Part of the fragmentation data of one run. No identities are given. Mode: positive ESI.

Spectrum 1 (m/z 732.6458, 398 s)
184.0738 100
185.0769 30
714.5990 8
730.2480 4
125.0008 4
86.0979 2

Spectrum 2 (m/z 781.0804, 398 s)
184.0739 100
759.5673 72
758.5698 48
760.5762 36
721.4775 31
734.5659 26
772.5836 22
753.5868 20
597.4866 18
722.4794 18

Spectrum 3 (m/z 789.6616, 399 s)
731.6030 100
184.0735 30
730.4824 16
606.4913 4
772.5821 4
784.5781 4

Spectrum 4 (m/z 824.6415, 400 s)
766.5720 100
184.0737 14

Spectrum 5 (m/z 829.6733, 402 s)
829.6751 100
184.0730 24
771.5961 15
770.5969 2
772.5746 1
646.4929 1
770.5159 1
811.6564 1
818.5923 1
185.0785 1

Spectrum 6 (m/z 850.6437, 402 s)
792.5876 100
850.6382 17
184.0728 12

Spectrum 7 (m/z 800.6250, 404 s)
742.5716 100
184.0738 18

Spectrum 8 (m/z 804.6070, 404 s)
184.0733 100
746.5907 91
745.4731 14
745.5926 11
621.4882 11
619.5616 7
760.5861 5
185.0773 4
663.5395 3
550.3276 3

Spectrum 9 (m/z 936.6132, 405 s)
742.5715 100
936.5995 28
184.0731 10

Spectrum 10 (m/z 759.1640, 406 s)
184.0735 100
185.0762 14
124.9999 3

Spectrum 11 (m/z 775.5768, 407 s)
386.2781 100
385.2729 79
634.5252 48
390.2773 42
760.5811 41
184.0734 36
391.2800 34
761.5853 30
772.5839 29
773.5839 28

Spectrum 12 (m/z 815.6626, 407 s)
815.6635 100
757.6215 58
184.0722 44
794.5991 10
756.5044 6
630.5423 4
756.4798 3
798.5344 3
797.6811 3
632.5132 2

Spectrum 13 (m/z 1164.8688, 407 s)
760.5846 100
761.5883 65
808.5790 28
762.5840 19
1164.8726 17
809.5877 17
184.0722 16
810.5977 13
734.5627 11
742.5735 10

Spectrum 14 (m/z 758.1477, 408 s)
184.0745 100
185.0770 4
125.0012 2

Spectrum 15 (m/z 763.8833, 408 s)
184.0747 100
185.0779 44
186.0791 35
761.1373 5
187.0812 5
125.0010 3

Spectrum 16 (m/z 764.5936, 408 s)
764.5944 100
579.5345 14
184.0745 12
185.0776 6
186.0788 6
187.0818 1
705.4857 1
761.5837 1
623.4980 1
762.1413 1

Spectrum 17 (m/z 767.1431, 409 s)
184.0742 100
626.5248 31
625.5148 14
760.5794 8
758.5753 6
185.0770 6
708.5049 6
526.3284 5
581.5412 4
757.6103 4

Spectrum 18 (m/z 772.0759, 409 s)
184.0743 100
760.5828 67
761.5854 59
772.0740 12
723.4924 11
724.4976 7
599.4993 7
185.0772 6
600.5031 5
762.5911 5

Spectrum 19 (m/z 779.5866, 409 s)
504.3448 100
478.3288 74
760.5834 62
720.5322 46
577.5182 44
184.0751 35
651.4406 31
596.5364 30
761.5850 28
739.4634 21

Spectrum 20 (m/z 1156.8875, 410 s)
760.5836 100
758.5679 16
761.5864 16
759.5790 7
184.0752 6
757.6248 3
792.5916 2

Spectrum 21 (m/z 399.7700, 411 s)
321.2102 100
399.7716 26
339.2200 15
295.1961 12
163.0164 5
125.0019 3
86.0983 3
313.2034 3
322.2104 2
162.9446 2

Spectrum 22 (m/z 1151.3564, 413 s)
782.5640 100
760.5820 88
1151.3519 44
783.5663 14
761.5765 14
184.0739 8
723.4923 7
599.5019 3
762.5738 3
784.5700 3

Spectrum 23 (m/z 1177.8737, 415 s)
786.6007 100
760.5829 93
810.6000 65
1177.8719 49
808.5790 39
761.5848 34
787.6003 31
782.5632 30
809.5829 21
184.0732 19

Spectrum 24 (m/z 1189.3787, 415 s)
786.5960 100
1189.3704 81
810.5970 80
808.5789 67
832.5773 67
760.5855 57
782.5643 52
787.6005 27
184.0714 21
770.6028 21

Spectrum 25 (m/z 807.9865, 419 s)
787.6037 100
786.5994 92
184.0741 51
788.6025 23
749.5021 16
625.5150 10
185.0762 5
603.5364 4

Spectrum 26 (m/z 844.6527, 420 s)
786.5974 100
844.6506 14
184.0734 12

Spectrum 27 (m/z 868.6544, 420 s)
810.5995 100
868.6481 18
184.0734 11

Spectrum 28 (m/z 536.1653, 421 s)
536.1656 100
281.0511 86
503.1068 33
415.0364 32
519.1378 28
326.9656 15
341.0184 13
299.0638 11
147.0669 10
221.0831 6

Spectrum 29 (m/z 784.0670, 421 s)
184.0732 100
761.5870 6
185.0763 4
762.5796 3
782.5648 3
760.5803 3
603.5330 3
763.6005 3
780.5379 3
784.0658 3

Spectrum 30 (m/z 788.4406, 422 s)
184.0733 100
185.0764 49
186.0780 22
786.0688 11
125.0001 5
86.0978 2

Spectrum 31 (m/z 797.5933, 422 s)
786.5992 100
184.0733 59
749.5052 15
625.5140 11
787.6003 11
185.0765 7
788.6063 6
789.6048 3
603.5298 3
790.6066 2

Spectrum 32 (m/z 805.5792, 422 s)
805.5689 100
502.3267 11
506.3606 10
786.5914 7
603.5320 5
184.0726 4
663.4365 4
765.4844 3
787.5818 1
447.2939 1

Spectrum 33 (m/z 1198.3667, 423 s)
787.6005 100
1198.3665 93
788.6037 63
786.5978 59
789.6096 24
184.0731 6
790.6164 4
810.6019 3
808.5773 2

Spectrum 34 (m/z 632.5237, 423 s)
632.5162 100
615.4987 98
597.4861 96
337.2741 95
335.2592 46
261.2246 13
455.3612 12
339.2910 9
541.4662 8
243.2093 8

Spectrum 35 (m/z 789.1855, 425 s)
184.0733 100
185.0763 31
186.0778 17
786.5978 9
774.5994 9
125.0000 3
787.5967 2

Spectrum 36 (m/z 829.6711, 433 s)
829.6717 100
771.6069 44
184.0733 24
769.5937 5
770.6078 3
812.6120 2
811.6613 1
185.0755 1
463.3300 1
824.6013 1

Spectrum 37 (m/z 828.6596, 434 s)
770.6050 100
828.6517 45
184.0741 19
812.6168 7
768.5900 4
822.6101 2
798.5381 2

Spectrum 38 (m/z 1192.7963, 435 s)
1192.7943 100
259.1696 19
1063.6379 12
1119.7074 12
1007.5793 9
1175.7555 5
897.5972 2
534.5215 2
786.5939 2
1175.8055 1

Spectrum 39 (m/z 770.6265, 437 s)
184.0733 100
629.5483 57
768.1207 3
502.3286 3
759.6356 2

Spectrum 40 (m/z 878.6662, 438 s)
820.6205 100
878.6727 15
184.0732 10

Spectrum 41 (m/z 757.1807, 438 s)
184.0749 100
429.3830 7

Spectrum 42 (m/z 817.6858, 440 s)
759.6328 100
817.6770 33
184.0735 27
759.5562 6
758.5620 2

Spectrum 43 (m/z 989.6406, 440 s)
795.6054 100
989.6442 29
972.7194 17
954.7056 15
794.5814 9
184.0741 9
954.7440 8
794.6060 7
630.5997 5
794.6390 4

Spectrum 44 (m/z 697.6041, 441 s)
697.6060 100
582.5464 11
59.0627 11
343.0793 4
279.1125 2
361.1086 1
580.5349 1
223.0490 1
215.1414 1
271.2060 1

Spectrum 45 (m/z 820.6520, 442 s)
762.5976 100
184.0737 20

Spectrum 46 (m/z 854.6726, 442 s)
796.6182 100
854.6672 14
184.0733 12

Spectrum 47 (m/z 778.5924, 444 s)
387.2898 100
637.5543 51
392.2924 43
361.2731 13
418.3068 9
510.2953 7
720.5720 5
760.5632 4
579.5344 4
307.2999 4

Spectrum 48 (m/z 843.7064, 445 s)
785.6501 100
184.0739 18
843.7008 14

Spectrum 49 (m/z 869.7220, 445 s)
811.6643 100
184.0739 18
869.7181 13

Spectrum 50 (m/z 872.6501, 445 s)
872.6500 100
814.6276 33
184.0739 16
813.6678 1
813.6085 1

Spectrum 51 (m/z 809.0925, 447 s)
749.5667 100
184.0744 97
788.6141 71
625.5671 71
809.0998 42
750.5617 35
789.6191 32
748.5621 21
624.5666 16
625.5118 15

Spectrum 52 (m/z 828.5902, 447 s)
770.6050 100
184.0739 15
385.2743 7
444.3237 5
687.5707 3
769.5024 2

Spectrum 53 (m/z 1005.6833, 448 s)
811.6671 100
1005.6960 21
184.0742 12
811.5936 7
810.6029 3

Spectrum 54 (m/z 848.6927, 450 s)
790.6200 100
184.0738 29
789.6163 12
185.0767 2

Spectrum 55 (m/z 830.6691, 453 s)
772.6188 100
830.6631 79
184.0736 16

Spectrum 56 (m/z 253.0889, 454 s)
195.0366 100
116.9687 63
59.0630 43
253.0911 12
134.9790 5
152.9891 3
114.9524 2
88.9380 2

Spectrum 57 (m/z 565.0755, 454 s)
371.0538 100
195.0345 26
329.0096 11
311.0032 6
565.0794 5
268.9488 3
369.8698 3
353.0400 3
116.9673 3

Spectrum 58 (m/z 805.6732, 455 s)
805.6735 100
184.0738 23
747.6110 14
664.5723 2
788.6066 2
360.2644 1
796.6288 1
447.3467 1
773.6613 1
446.3387 1

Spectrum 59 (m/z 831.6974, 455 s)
831.6940 100
773.6494 69
184.0737 35

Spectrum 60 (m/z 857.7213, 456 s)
799.6621 100
184.0735 16
857.7097 16

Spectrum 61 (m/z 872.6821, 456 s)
814.6313 100
872.6743 27
184.0734 10

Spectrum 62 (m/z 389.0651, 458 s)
195.0360 100
116.9682 27
371.0533 22
389.0643 7
134.9788 4

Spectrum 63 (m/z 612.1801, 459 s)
612.1784 100
357.0675 22
577.5063 14
355.0685 13
356.0706 7
314.2801 6
576.5061 5
339.2822 5
269.0009 5
221.0853 5

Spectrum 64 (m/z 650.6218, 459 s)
650.6144 100
59.0645 10
632.6262 4
574.5637 1

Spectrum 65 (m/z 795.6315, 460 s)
795.6289 100
736.5588 22
612.5667 11
184.0731 2
590.5789 1
185.0762 1

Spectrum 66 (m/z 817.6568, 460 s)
759.5681 100
184.0739 29
185.0767 5
758.5564 4
186.0785 3
762.5760 2
799.6694 2

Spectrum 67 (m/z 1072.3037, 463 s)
1072.3015 100
355.0692 16
371.1005 15
445.1179 12
429.0885 10
1037.2654 9
503.1093 5
281.0504 4
341.0193 3
815.2151 2

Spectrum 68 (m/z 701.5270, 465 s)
59.0622 100
184.0711 31
355.0853 11
603.5240 5
430.0830 4

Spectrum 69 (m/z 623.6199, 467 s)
623.6121 100
565.5692 12
59.0630 11
605.5843 2
565.5263 1

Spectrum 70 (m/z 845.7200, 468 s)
787.6634 100
184.0733 20
845.7173 14

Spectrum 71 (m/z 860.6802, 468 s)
802.6292 100
184.0726 11
830.6398 7
809.6440 5
801.6749 4
677.5677 4
787.6568 2
787.6824 2
554.3203 2
801.5302 2

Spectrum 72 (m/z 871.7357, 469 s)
813.6808 100
184.0737 18
871.7359 13

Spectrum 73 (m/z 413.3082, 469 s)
413.3130 100
404.3092 27
293.0047 25
232.9860 21
162.9462 16
264.2717 9
250.9933 8
311.0210 6
353.0234 5
404.8103 4

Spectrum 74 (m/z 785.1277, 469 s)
184.0743 100
782.5726 17
185.0737 8
759.6375 4

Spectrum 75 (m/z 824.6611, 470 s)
824.6497 100
813.6807 25
184.0741 19
776.5895 6
652.6031 4
766.5732 2
814.6747 1
777.5854 1
819.6483 1
765.5753 1

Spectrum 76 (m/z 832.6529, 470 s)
774.6368 100
832.6596 73
184.0736 15
670.6284 3

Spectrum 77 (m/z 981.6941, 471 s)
787.6664 100
981.6888 22
184.0738 13

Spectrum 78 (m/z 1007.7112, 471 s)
813.6808 100
1007.7035 23
184.0734 13

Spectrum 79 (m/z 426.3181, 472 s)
426.3204 100
417.3155 15
264.2694 13
162.9477 13
222.0212 3
184.0719 2
180.9567 2
404.3165 1
118.9243 1
240.0285 1

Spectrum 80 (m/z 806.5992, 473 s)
806.6065 100
748.6211 16
665.5851 13
184.0737 7
361.2742 6
446.3393 5
387.2901 4
420.3242 2
604.6022 1
777.1052 1

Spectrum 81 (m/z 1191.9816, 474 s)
787.6664 100
809.6462 56
1191.9747 42
813.6859 15
810.6537 13
788.6736 13
184.0739 11
750.5804 7
835.6757 5
789.6724 5

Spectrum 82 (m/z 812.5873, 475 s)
794.6727 100
184.0735 74
632.6227 30
810.6512 21
809.6431 18
788.6718 17
264.2678 12
787.6627 10
631.6182 9
614.6151 9

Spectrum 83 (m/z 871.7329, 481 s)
813.6815 100
184.0740 17
871.7308 15

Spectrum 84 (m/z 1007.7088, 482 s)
813.6800 100
1007.7108 19
184.0724 15

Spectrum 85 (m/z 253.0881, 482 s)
195.0365 100
116.9685 64
59.0632 42
253.0914 12
134.9787 5
88.9380 3
114.9518 2
152.9892 2

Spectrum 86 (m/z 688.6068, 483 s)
653.5663 100
688.6015 37
341.3038 14
313.2725 13
579.5314 13
387.3102 12
415.3391 10
671.5783 8
339.2876 3
671.5501 3

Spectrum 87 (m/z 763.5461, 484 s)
195.0357 100
184.0717 56
185.0774 10
617.5142 6
116.9675 6

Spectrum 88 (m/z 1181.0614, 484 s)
612.5538 100
551.5004 72
577.5159 70
313.2726 27
586.5384 24
1181.0591 24
339.2888 23
595.5276 13
569.5127 5

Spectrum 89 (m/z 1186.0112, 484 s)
617.5089 100
591.4925 43
1186.0121 36

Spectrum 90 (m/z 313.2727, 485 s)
313.2725 100
149.0252 20
91.0572 17
257.2451 4
205.0853 3
57.0729 3
59.0623 2
239.0894 2
123.1135 1
71.0878 1

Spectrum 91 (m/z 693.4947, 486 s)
693.4981 100
633.4756 57
321.2110 29
339.2156 9
295.1971 9
594.5859 5
377.2295 5
377.2487 5
576.5829 4
363.2204 3

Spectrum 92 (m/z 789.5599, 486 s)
184.0739 100
195.0364 66
789.5627 18
185.0763 12
186.0776 4
116.9687 3
771.6618 2

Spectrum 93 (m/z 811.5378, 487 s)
793.6664 100
617.5087 92
811.5377 54
184.0734 48
631.6192 37
217.0178 33
752.5836 19
262.2523 12
613.6113 8
263.2569 8

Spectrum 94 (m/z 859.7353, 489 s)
801.6802 100
859.7308 20
184.0731 17

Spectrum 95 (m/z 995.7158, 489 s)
801.6816 100
995.7090 24
184.0732 13

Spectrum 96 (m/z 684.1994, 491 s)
684.2012 100
429.0877 28
341.0172 17
355.0699 12
221.0842 5
281.0504 3
400.9842 2
207.0315 2
267.0006 2
359.0258 1

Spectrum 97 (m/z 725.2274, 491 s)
725.2274 100
621.0411 33
59.0633 15
603.0328 11
427.0090 11
643.5262 8
665.0078 7
195.0393 4
445.0230 3
666.4665 2

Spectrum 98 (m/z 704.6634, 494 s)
704.6624 100
59.0631 12
184.0738 5
628.5892 4
628.6268 3
185.0786 3
687.5168 2
646.6172 1
669.5672 1
122.0796 1

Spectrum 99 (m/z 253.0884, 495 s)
195.0367 100
116.9685 68
59.0634 44
253.0898 11
134.9795 6
152.9893 2
88.9377 2
114.9525 2

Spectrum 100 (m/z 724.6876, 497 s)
724.6917 100
59.0634 10
707.5098 3
621.0334 2
427.0172 2
666.6496 2
621.0524 2
689.6008 2
603.0257 1
361.2673 1

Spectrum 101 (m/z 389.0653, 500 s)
195.0366 100
116.9684 25
371.0570 20
389.0704 6
134.9798 4

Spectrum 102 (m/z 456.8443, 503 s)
427.3295 100
396.9871 33
418.3250 32
162.9454 17
264.2709 15
456.8492 14
314.9873 13
426.8302 10
240.0264 10
293.0065 6

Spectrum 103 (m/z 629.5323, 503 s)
629.5372 100
524.4797 18
384.3173 17
356.2869 14
355.2816 11
59.0627 9
412.3522 9
383.3087 7
468.4104 4
594.5514 3

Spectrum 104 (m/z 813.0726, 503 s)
794.6846 100
632.6328 49
264.2684 32
614.6214 16
795.6855 12
184.0730 6
650.6420 5
633.6356 5
616.6403 4
282.2793 3

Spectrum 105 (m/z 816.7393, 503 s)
184.0731 100
185.0764 32
798.6899 13
758.5659 8
814.0724 8
124.9998 4

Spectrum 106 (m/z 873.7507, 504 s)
815.6968 100
184.0731 17
873.7495 16

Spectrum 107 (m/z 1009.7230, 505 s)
815.6994 100
1009.7231 27
184.0728 12

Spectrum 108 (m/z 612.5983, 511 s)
577.5132 100
313.2731 45
612.6046 39
339.2881 34
264.2673 30
579.5261 5
265.2542 5
595.5186 5
595.5456 4
369.3572 3

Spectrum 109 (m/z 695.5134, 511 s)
695.5121 100
580.5370 44
635.4905 39
323.2261 16
295.1948 9
341.2360 3
653.4978 2
379.2511 2
313.2047 2
351.2180 1

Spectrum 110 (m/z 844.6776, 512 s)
844.6768 100
184.0735 14
786.5988 11
195.0365 2
196.0397 1

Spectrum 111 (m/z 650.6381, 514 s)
632.6221 100
650.6356 25
265.2721 18
264.2686 14
614.6151 10
266.2744 7
283.2842 3
253.2720 2
630.6223 2

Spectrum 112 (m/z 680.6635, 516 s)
680.6656 100
59.0629 16
663.4518 13
604.5958 4
607.3939 4
495.2590 3
551.3309 2
621.0455 1
264.2699 1
381.3008 1

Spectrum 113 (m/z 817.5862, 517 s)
184.0733 100
195.0359 64
185.0766 17
817.5876 17
759.5728 7
186.0786 6
799.6968 4
815.0839 3
116.9680 3

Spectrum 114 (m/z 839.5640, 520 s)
645.5418 100
839.5688 53
780.6125 41
217.0176 34
656.6252 19
655.6122 7
779.6156 4
184.0735 4
781.5368 3
762.5196 2

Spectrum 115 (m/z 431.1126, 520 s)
237.0829 100
195.0353 70
116.9680 16
431.1129 14
134.9785 3

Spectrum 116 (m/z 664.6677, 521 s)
664.6710 100
646.6336 18
59.0634 16
628.6368 8
629.5370 6
279.2868 5
647.5607 4
629.5023 3
647.5286 3
608.3771 3

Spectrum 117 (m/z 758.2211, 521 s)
758.2200 100
281.0511 16
184.0727 15
503.1047 12
429.0867 9
341.0166 8
355.0700 7
415.0320 6
221.0855 4
147.0662 2

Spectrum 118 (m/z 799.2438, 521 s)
411.0457 100
217.0180 51
799.2443 34
605.0733 29
587.0572 6
59.0634 3
393.0367 2

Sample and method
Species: Homo sapiens
Method: positive mode QTOF
Material: fasted plasma
Clinical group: bipolar disorder (type I)
Study: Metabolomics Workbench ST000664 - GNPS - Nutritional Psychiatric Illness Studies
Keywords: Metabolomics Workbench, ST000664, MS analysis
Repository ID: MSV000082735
